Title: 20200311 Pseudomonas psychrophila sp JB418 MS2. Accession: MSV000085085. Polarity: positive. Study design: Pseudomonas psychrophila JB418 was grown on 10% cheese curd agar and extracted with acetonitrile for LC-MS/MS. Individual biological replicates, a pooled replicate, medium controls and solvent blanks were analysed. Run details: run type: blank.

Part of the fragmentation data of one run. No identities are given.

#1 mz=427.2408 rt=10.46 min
1. 167.1045 : 41
2. 168.1093 : 5
3. 171.0050 : 4
4. 189.0182 : 16
5. 190.0176 : 3
6. 301.1423 : 8
7. 302.1514 : 2
8. 311.2981 : 4
9. 315.1201 : 100
10. 316.1214 : 20
11. 317.1323 : 3
12. 425.2765 : 2
13. 427.2458 : 63

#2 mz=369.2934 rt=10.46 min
1. 169.0151 : 7
2. 185.0949 : 7
3. 187.0412 : 7
4. 189.8858 : 8
5. 196.8653 : 6
6. 199.8717 : 10
7. 200.0587 : 7
8. 213.0149 : 6
9. 213.8820 : 8
10. 236.9008 : 10
11. 240.9314 : 7
12. 260.8391 : 7
13. 268.2639 : 12
14. 273.0097 : 6
15. 276.1194 : 7
16. 283.2773 : 9
17. 287.9026 : 11
18. 288.2244 : 8
19. 324.3304 : 39
20. 326.3345 : 7
21. 357.8447 : 10
22. 369.2980 : 100

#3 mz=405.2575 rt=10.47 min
1. 145.1214 : 5
2. 149.0256 : 100
3. 150.0262 : 19
4. 154.1354 : 2
5. 158.9974 : 3
6. 181.0505 : 3
7. 196.0358 : 3
8. 204.9260 : 2
9. 218.8709 : 4
10. 232.9161 : 2
11. 235.1823 : 2
12. 244.8566 : 2
13. 260.9200 : 3
14. 302.9944 : 2
15. 361.3069 : 2
16. 405.2567 : 23

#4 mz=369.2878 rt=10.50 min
1. 149.9025 : 21
2. 150.0229 : 34
3. 152.1250 : 17
4. 176.1268 : 21
5. 181.0515 : 17
6. 183.0853 : 22
7. 194.8678 : 20
8. 195.8777 : 20
9. 201.8638 : 18
10. 212.8807 : 23
11. 235.1230 : 27
12. 242.8981 : 25
13. 247.9453 : 23
14. 263.1342 : 18
15. 269.9533 : 19
16. 276.9566 : 18
17. 303.1414 : 20
18. 314.2178 : 19
19. 324.3341 : 100
20. 325.3123 : 23
21. 343.0757 : 23
22. 369.2907 : 77

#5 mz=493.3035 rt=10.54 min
1. 144.8687 : 31
2. 172.8640 : 48
3. 173.8744 : 20
4. 190.8742 : 56
5. 208.8877 : 34
6. 226.9184 : 22
7. 228.8023 : 23
8. 246.8086 : 21
9. 264.9812 : 20
10. 274.8127 : 39
11. 287.8012 : 26
12. 318.7903 : 100
13. 336.8097 : 45
14. 361.8176 : 23
15. 363.7858 : 30
16. 380.2365 : 20
17. 381.8015 : 33
18. 406.7947 : 24
19. 408.7861 : 64
20. 409.7852 : 21
21. 426.8009 : 27
22. 491.3248 : 37

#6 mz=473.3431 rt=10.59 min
1. 155.0040 : 4
2. 157.0053 : 2
3. 172.1137 : 35
4. 173.1190 : 6
5. 288.0443 : 3
6. 302.7968 : 2
7. 335.8354 : 2
8. 345.2966 : 2
9. 471.1365 : 2
10. 471.3122 : 2
11. 471.3430 : 4
12. 473.3409 : 100

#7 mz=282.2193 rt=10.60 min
1. 149.1283 : 11
2. 153.1232 : 10
3. 170.1538 : 9
4. 172.8683 : 11
5. 184.2091 : 23
6. 185.8767 : 10
7. 187.8769 : 12
8. 190.8774 : 11
9. 196.2240 : 11
10. 199.8677 : 11
11. 200.8760 : 13
12. 201.8787 : 11
13. 208.8857 : 25
14. 210.1275 : 33
15. 211.1365 : 31
16. 218.8793 : 12
17. 222.9072 : 17
18. 224.9111 : 13
19. 240.2751 : 22
20. 241.2661 : 12
21. 242.2594 : 15
22. 282.2212 : 100

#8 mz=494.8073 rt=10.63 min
1. 156.8884 : 20
2. 161.0863 : 18
3. 162.8828 : 21
4. 172.8633 : 22
5. 174.8786 : 26
6. 190.8709 : 28
7. 200.8688 : 29
8. 227.7885 : 19
9. 240.9023 : 19
10. 246.8052 : 22
11. 273.7938 : 42
12. 289.7889 : 22
13. 291.8015 : 30
14. 307.8113 : 21
15. 316.8026 : 29
16. 318.7881 : 100
17. 319.8026 : 35
18. 336.8008 : 52
19. 354.8166 : 19
20. 363.7878 : 39
21. 381.1822 : 17
22. 408.7849 : 46

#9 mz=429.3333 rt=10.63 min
1. 156.9958 : 20
2. 159.9896 : 25
3. 168.1366 : 17
4. 171.0027 : 27
5. 184.0281 : 38
6. 185.1053 : 16
7. 186.0201 : 23
8. 187.0169 : 16
9. 189.0152 : 23
10. 190.0177 : 20
11. 192.0130 : 17
12. 196.0513 : 22
13. 244.8977 : 24
14. 254.0907 : 23
15. 301.1418 : 30
16. 311.2906 : 100
17. 315.1227 : 39
18. 316.1187 : 32
19. 410.4382 : 17
20. 427.2382 : 30
21. 427.2968 : 25
22. 427.3488 : 32

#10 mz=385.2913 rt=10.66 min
1. 147.9942 : 11
2. 148.9860 : 6
3. 152.9680 : 7
4. 156.9854 : 7
5. 157.9884 : 7
6. 167.0067 : 12
7. 169.0132 : 6
8. 172.0034 : 8
9. 174.0031 : 10
10. 204.0784 : 13
11. 207.1126 : 10
12. 214.9159 : 11
13. 221.0368 : 7
14. 232.0424 : 8
15. 250.9949 : 7
16. 278.8990 : 9
17. 284.2329 : 7
18. 284.9614 : 7
19. 294.3215 : 10
20. 325.3324 : 7
21. 369.1839 : 7
22. 385.2922 : 100

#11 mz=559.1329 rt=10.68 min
1. 163.9730 : 9
2. 167.9916 : 10
3. 170.9863 : 9
4. 188.9596 : 10
5. 202.9680 : 13
6. 219.0289 : 11
7. 223.0717 : 12
8. 226.0327 : 9
9. 265.1024 : 11
10. 270.0018 : 11
11. 282.2868 : 13
12. 288.0084 : 11
13. 297.0875 : 13
14. 304.3099 : 10
15. 308.9343 : 10
16. 316.1671 : 13
17. 324.8813 : 10
18. 353.0383 : 10
19. 357.0719 : 16
20. 389.1093 : 11
21. 501.1883 : 13
22. 559.1353 : 100

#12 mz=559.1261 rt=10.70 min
1. 164.9731 : 4
2. 165.0454 : 5
3. 182.0125 : 5
4. 195.1806 : 5
5. 209.0398 : 9
6. 223.0663 : 13
7. 225.0530 : 7
8. 226.0641 : 9
9. 227.0739 : 5
10. 227.1305 : 4
11. 241.0031 : 5
12. 257.0800 : 4
13. 272.8032 : 6
14. 282.2802 : 7
15. 300.0652 : 5
16. 302.0556 : 6
17. 345.1341 : 4
18. 348.2304 : 4
19. 356.0801 : 5
20. 357.0682 : 4
21. 377.1057 : 6
22. 559.1320 : 100
